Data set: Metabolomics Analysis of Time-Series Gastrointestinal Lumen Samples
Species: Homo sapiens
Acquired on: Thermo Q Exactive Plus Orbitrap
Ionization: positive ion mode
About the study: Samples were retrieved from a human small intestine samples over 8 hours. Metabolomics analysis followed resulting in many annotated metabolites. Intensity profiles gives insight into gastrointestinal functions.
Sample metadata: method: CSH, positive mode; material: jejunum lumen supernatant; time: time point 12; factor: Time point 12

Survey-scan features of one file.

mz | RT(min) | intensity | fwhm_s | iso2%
842.5799 | 5.77 | 3.2e5 | 5 | -
877.0754 | 5.77 | 2.8e5 | 4 | -
1189.3813 | 5.77 | 2.6e5 | 4 | -
202.1429 | 5.77 | 2.0e5 | 5 | -
800.6638 | 5.77 | 1.9e5 | 4 | -
197.1545 | 5.77 | 1.6e5 | 5 | -
1201.3848 | 5.77 | 9.6e5 | 4 | -
214.1061 | 5.77 | 5.1e5 | 4 | -
1269.8710 | 5.77 | 2.2e5 | 2 | -
806.0786 | 5.77 | 2.1e5 | 3 | -
1190.8951 | 5.78 | 3.7e5 | 5 | -
911.0683 | 5.79 | 2.7e5 | 2 | -
780.5531 | 5.79 | 2.1e5 | 6 | -
788.0254 | 5.79 | 1.9e5 | 4 | -
1230.3640 | 5.79 | 1.7e5 | 3 | -
871.5593 | 5.79 | 1.6e5 | 6 | -
824.5594 | 5.80 | 8.2e5 | 6 | 22
866.5448 | 5.80 | 7.8e5 | 6 | 36
184.0741 | 5.80 | 7.3e5 | 5 | -
214.1449 | 5.80 | 5.6e5 | 5 | -
944.5612 | 5.80 | 5.1e5 | 6 | -
304.1773 | 5.80 | 3.7e5 | 2 | -
172.2067 | 5.80 | 2.7e5 | 15 | -
1595.6878 | 5.80 | 2.2e5 | 4 | -
792.7278 | 5.80 | 2.1e5 | 4 | -
835.6042 | 5.80 | 1.9e5 | 4 | -
1012.5493 | 5.80 | 1.8e5 | 7 | -
393.2920 | 5.80 | 2.5e5 | 17 | -
843.5839 | 5.80 | 2.4e5 | 6 | -
893.5629 | 5.81 | 2.2e5 | 3 | -
564.5376 | 5.81 | 1.7e5 | 2 | -
745.6256 | 5.81 | 1.5e5 | 4 | -
151.0971 | 5.82 | 1.9e5 | 14 | -
802.5843 | 5.82 | 1.8e5 | 1 | -
167.1549 | 5.82 | 1.5e5 | 6 | -
198.1776 | 5.83 | 2.7e5 | 17 | -
343.3335 | 5.83 | 2.1e5 | 12 | -
139.1235 | 5.84 | 7.1e5 | 11 | -
464.3755 | 5.84 | 5.2e5 | 19 | -
192.1392 | 5.84 | 1.6e5 | 14 | -
776.5774 | 5.85 | 1.0e6 | 4 | 14
182.1911 | 5.85 | 6.5e5 | 23 | -
435.3237 | 5.85 | 6.2e5 | 12 | -
296.2598 | 5.85 | 5.4e5 | 23 | -
449.3395 | 5.85 | 2.9e5 | 11 | -
336.2525 | 5.85 | 2.3e5 | 5 | -
803.5473 | 5.85 | 2.0e5 | 11 | -
153.1393 | 5.85 | 2.0e5 | 14 | -
936.7537 | 5.85 | 1.7e5 | 4 | -
748.5472 | 5.85 | 1.6e5 | 3 | -
450.3599 | 5.85 | 1.6e5 | 3 | -
138.1283 | 5.85 | 1.3e5 | 5 | -
692.4834 | 5.86 | 9.7e5 | 4 | -
675.4568 | 5.86 | 2.6e5 | 5 | -
658.5437 | 5.86 | 2.5e5 | 5 | -
279.1602 | 5.86 | 2.0e5 | 18 | -
236.1686 | 5.86 | 1.7e5 | 22 | -
341.3180 | 5.86 | 1.6e5 | 12 | -
720.5150 | 5.87 | 8.5e5 | 4 | 17
350.2557 | 5.87 | 1.8e5 | 15 | -
180.1027 | 5.87 | 1.4e5 | 12 | -
964.7855 | 5.87 | 1.3e5 | 7 | -
547.3480 | 5.87 | 4.0e5 | 4 | -
663.4992 | 5.87 | 4.0e5 | 5 | -
415.2742 | 5.87 | 2.3e5 | 11 | -
608.8799 | 5.87 | 1.4e5 | 4 | -
424.8987 | 5.87 | 1.3e5 | 10 | -
603.3148 | 5.87 | 1.3e5 | 4 | -
218.9208 | 5.87 | 1.2e5 | 13 | -
214.0304 | 5.88 | 5.6e5 | 4 | -
188.0550 | 5.88 | 2.8e5 | 14 | -
158.9648 | 5.88 | 2.1e5 | 12 | -
220.9353 | 5.88 | 1.7e5 | 13 | -
196.1600 | 5.88 | 1.5e5 | 9 | -
480.3977 | 5.89 | 1.9e5 | 11 | -
613.4836 | 5.89 | 1.6e5 | 3 | -
214.1063 | 5.90 | 4.8e5 | 11 | -
142.0044 | 5.90 | 3.3e5 | 3 | -
228.1058 | 5.90 | 2.5e5 | 15 | -
941.7101 | 5.90 | 2.0e5 | 6 | -
371.3173 | 5.90 | 1.8e5 | 13 | -
159.0273 | 5.90 | 1.2e5 | 7 | -
465.3789 | 5.90 | 2.2e5 | 11 | -
420.8868 | 5.90 | 2.0e5 | 11 | -
301.1958 | 5.90 | 1.7e5 | 13 | -
297.2916 | 5.90 | 1.5e5 | 2 | -
241.1745 | 5.91 | 1.6e5 | 14 | -
969.7413 | 5.91 | 1.4e5 | 4 | -
638.6113 | 5.91 | 1.3e5 | 4 | -
214.1101 | 5.92 | 3.5e5 | 10 | -
616.5355 | 5.92 | 1.7e5 | 5 | -
588.5021 | 5.92 | 1.5e5 | 5 | -
259.1486 | 5.93 | 4.3e5 | 23 | -
258.0988 | 5.93 | 1.7e5 | 15 | -
283.2758 | 5.94 | 2.4e5 | 25 | -
602.5206 | 5.94 | 1.6e5 | 4 | -
494.4134 | 5.94 | 1.5e5 | 12 | -
560.4736 | 5.94 | 6.8e5 | 4 | -
532.4419 | 5.94 | 6.3e5 | 5 | 7
902.5901 | 5.94 | 5.2e5 | 5 | 22
